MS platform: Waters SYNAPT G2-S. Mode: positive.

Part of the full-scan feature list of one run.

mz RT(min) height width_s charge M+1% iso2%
150.0139 0.47 8.7e3 9 - - -
946.4141 0.47 7.9e3 10 - - -
221.0187 0.47 7.3e3 7 - - -
188.1755 0.47 6.5e3 7 - - -
122.0714 0.47 6.1e3 6 - - -
120.0034 0.47 6.1e3 7 - - -
235.0579 0.47 5.9e3 4 - - -
364.7818 0.47 5.9e3 7 - - -
164.9301 0.48 4.5e5 64 - - -
203.0524 0.48 3.3e5 20 1 7 -
162.1125 0.48 2.0e5 18 1 8 -
291.0693 0.48 6.2e4 19 - - -
222.8884 0.48 3.2e4 39 - - -
214.0061 0.48 2.8e4 30 - - -
206.0551 0.48 2.6e4 19 - - -
400.7574 0.48 1.9e4 33 - - -
159.0279 0.48 1.4e4 19 - - -
267.0584 0.48 1.4e4 15 - - -
714.5780 0.48 1.3e4 19 - - -
412.7346 0.48 1.1e4 62 - - -
842.4455 0.48 1.1e4 10 - - -
654.6210 0.48 1.1e4 14 - - -
846.4364 0.48 1.0e4 9 - - -
762.4866 0.48 1.0e4 9 - - -
718.5701 0.48 9.7e3 8 - - -
306.0804 0.48 9.2e3 10 - - -
416.7310 0.48 8.8e3 9 - - -
260.8451 0.48 8.5e3 10 - - -
320.7994 0.48 7.2e3 9 - - -
204.1227 0.52 6.9e4 17 - - -
180.9040 0.52 6.4e4 60 - - -
242.0995 0.52 6.0e4 19 - - -
307.0433 0.52 4.2e4 19 - - -
422.7870 0.52 3.4e4 56 - - -
146.1653 0.52 2.4e4 53 - - -
374.0360 0.52 2.4e4 27 - - -
282.8438 0.52 2.1e4 65 - - -
540.7006 0.52 2.1e4 54 - - -
218.1384 0.52 1.9e4 15 - - -
656.6173 0.52 1.8e4 35 - - -
232.1540 0.52 1.8e4 14 - - -
538.7038 0.52 1.5e4 49 - - -
352.0541 0.52 1.5e4 25 - - -
600.6568 0.52 1.4e4 39 - - -
860.4056 0.52 1.4e4 8 - - -
596.6624 0.52 1.3e4 48 - - -
245.0867 0.52 1.3e4 7 - - -
774.5342 0.52 1.3e4 33 - - -
192.0242 0.52 1.3e4 38 - - -
169.0584 0.52 1.3e4 14 - - -
400.1139 0.52 1.2e4 10 - - -
151.0477 0.52 1.2e4 9 - - -
542.6986 0.52 1.1e4 58 - - -
188.0700 0.52 9.3e3 8 - - -
484.7398 0.52 9.3e3 12 - - -
175.0448 0.52 9.1e3 6 - - -
470.6949 0.52 8.3e3 11 - - -
184.0732 0.54 7.3e4 37 - - -
112.1122 0.54 7.2e4 54 - - -
132.0769 0.54 6.5e4 45 - - -
330.0723 0.54 5.3e4 17 - - -
364.8286 0.54 3.7e4 65 - - -
258.1095 0.54 3.7e4 14 - - -
175.1190 0.54 3.3e4 31 - - -
130.0500 0.54 3.2e4 32 - - -
480.7453 0.54 2.5e4 49 - - -
482.7426 0.54 2.4e4 53 - - -
424.7841 0.54 2.3e4 55 - - -
598.6588 0.54 2.2e4 44 - - -
120.0809 0.54 1.9e4 17 - - -
173.0120 0.54 1.9e4 16 - - -
366.8258 0.54 1.3e4 62 - - -
130.1421 0.54 1.2e4 60 - - -
858.4180 0.54 1.1e4 11 - - -
157.0345 0.54 1.1e4 8 - - -
484.7868 0.54 1.1e4 64 - - -
378.1318 0.54 1.1e4 5 - - -
438.7592 0.54 1.0e4 64 - - -
90.0551 0.54 9.8e3 9 - - -
333.9643 0.54 9.3e3 6 - - -
740.6011 0.54 9.2e3 10 - - -
322.8442 0.54 8.6e3 6 - - -
792.0742 0.55 1.9e4 22 3 88 -
399.1435 0.55 1.8e4 27 - - -
716.5739 0.55 1.8e4 39 - - -
779.6986 0.55 1.7e4 20 - - -
621.3171 0.55 1.7e4 29 - - -
857.5665 0.55 1.6e4 13 - - -
658.6147 0.55 1.6e4 39 - - -
993.9042 0.55 1.5e4 10 - - -
846.0648 0.55 1.4e4 21 - - -
857.3648 0.55 1.4e4 8 - - -
713.0726 0.55 1.3e4 9 - - -
845.9619 0.55 1.3e4 16 - - -
769.4242 0.55 1.2e4 9 - - -
832.4249 0.55 1.2e4 7 - - -
776.5269 0.55 1.1e4 30 - - -
712.9311 0.55 1.0e4 5 - - -
713.3589 0.55 9.5e3 13 - - -
828.0861 0.57 5.8e4 19 3 78 -
710.2190 0.57 4.4e4 22 - - -
714.5596 0.57 2.2e4 18 - - -
710.5071 0.57 2.1e4 21 - - -
835.1482 0.57 1.7e4 15 - - -
993.5035 0.57 1.7e4 22 - - -
679.0653 0.57 1.7e4 19 - - -
857.2670 0.57 1.6e4 9 - - -
857.6681 0.57 1.5e4 7 - - -
713.2157 0.57 1.4e4 16 - - -
679.3514 0.57 1.3e4 21 - - -
830.7564 0.57 1.3e4 24 - - -
823.5928 0.57 1.3e4 9 - - -
836.6860 0.57 1.2e4 23 - - -
621.5674 0.57 1.2e4 25 - - -
775.7102 0.57 1.1e4 10 - - -
997.8978 0.57 1.0e4 14 - - -
770.5393 0.57 9.5e3 10 - - -
769.5133 0.57 9.2e3 10 - - -
709.9327 0.59 5.7e4 22 - - -
710.0755 0.59 5.6e4 24 - - -
827.9190 0.59 4.4e4 19 3 117 -
709.7890 0.59 4.3e4 18 - - -
710.3622 0.59 3.3e4 15 - - -
827.7540 0.59 2.0e4 20 - - -
831.7506 0.59 2.0e4 16 3 89 -
834.7588 0.59 1.9e4 15 - - -
775.4239 0.59 1.7e4 20 - - -
769.3310 0.59 1.7e4 13 - - -
831.5859 0.59 1.7e4 19 3 106 -
621.4421 0.59 1.6e4 21 - - -
769.2400 0.59 1.5e4 19 - - -
890.4463 0.59 1.5e4 18 - - -
621.1920 0.59 1.3e4 21 - - -
775.6386 0.59 1.3e4 21 - - -
857.4722 0.59 1.3e4 12 - - -
791.9084 0.59 1.3e4 24 3 156 -
678.9222 0.59 1.3e4 21 - - -
846.1644 0.59 1.2e4 14 - - -
776.9221 0.59 1.2e4 15 - - -
705.2206 0.59 1.1e4 13 - - -
823.7583 0.59 1.1e4 6 - - -
714.8081 0.59 1.1e4 13 - - -
858.5170 0.59 1.1e4 34 - - -
682.6418 0.59 1.0e4 33 - - -
897.1419 0.59 1.0e4 7 - - -
948.4037 0.59 1.0e4 25 - - -
861.8550 0.59 1.0e4 10 - - -
709.6463 0.60 2.1e4 19 1 50 -
835.0722 0.60 2.0e4 18 - - -
775.4957 0.60 2.0e4 11 - - -
836.6085 0.60 1.7e4 6 - - -
775.5676 0.60 1.6e4 20 - - -
679.2077 0.60 1.6e4 20 - - -
769.1490 0.60 1.6e4 20 - - -
904.5759 0.60 1.4e4 20 - - -
776.8522 0.60 1.3e4 21 - - -
705.0531 0.60 1.2e4 14 - - -
705.1392 0.60 1.1e4 14 - - -
723.6625 0.60 1.1e4 17 - - -
918.4011 0.60 1.1e4 8 - - -
768.9687 0.60 1.1e4 13 - - -
848.4558 0.60 1.1e4 23 - - -
851.9903 0.60 1.0e4 9 - - -
714.8905 0.60 8.9e3 7 - - -
706.2243 0.60 8.7e3 8 - - -
834.9933 0.62 2.2e4 22 - - -
775.3517 0.62 2.0e4 14 - - -
779.6085 0.62 1.8e4 22 - - -
904.4932 0.62 1.6e4 11 - - -
769.0586 0.62 1.4e4 19 - - -
836.9161 0.62 1.3e4 10 - - -
836.7624 0.62 1.3e4 12 - - -
714.6408 0.62 1.3e4 10 - - -
779.4230 0.62 1.3e4 11 - - -
778.5682 0.62 1.2e4 8 - - -
920.4898 0.62 1.0e4 21 - - -
838.3756 0.62 9.1e3 7 - - -
864.4740 0.62 9.0e3 10 - - -
835.2256 0.64 1.5e4 15 - - -
723.7284 0.64 1.4e4 19 - - -
723.8633 0.64 1.4e4 23 - - -
775.2804 0.64 1.4e4 17 - - -
775.2090 0.64 1.3e4 10 - - -
776.9887 0.64 1.2e4 27 - - -
904.6603 0.64 1.2e4 13 - - -
778.5227 0.64 1.1e4 8 - - -
922.3996 0.64 9.5e3 17 - - -
835.5796 0.64 8.8e3 14 - - -
834.9181 0.67 2.0e4 15 - - -
904.4106 0.67 1.8e4 12 - - -
779.5167 0.67 1.7e4 19 - - -
834.8410 0.67 1.4e4 22 - - -
723.7961 0.67 1.4e4 18 - - -
723.9286 0.67 1.3e4 11 - - -
782.5639 0.67 1.2e4 15 - - -
998.3037 0.69 1.1e4 11 - - -
815.5099 0.71 9.3e3 7 - - -
532.6445 0.71 7.6e3 51 - - -
779.7885 0.72 1.3e4 21 - - -
897.2229 0.72 8.8e3 6 - - -
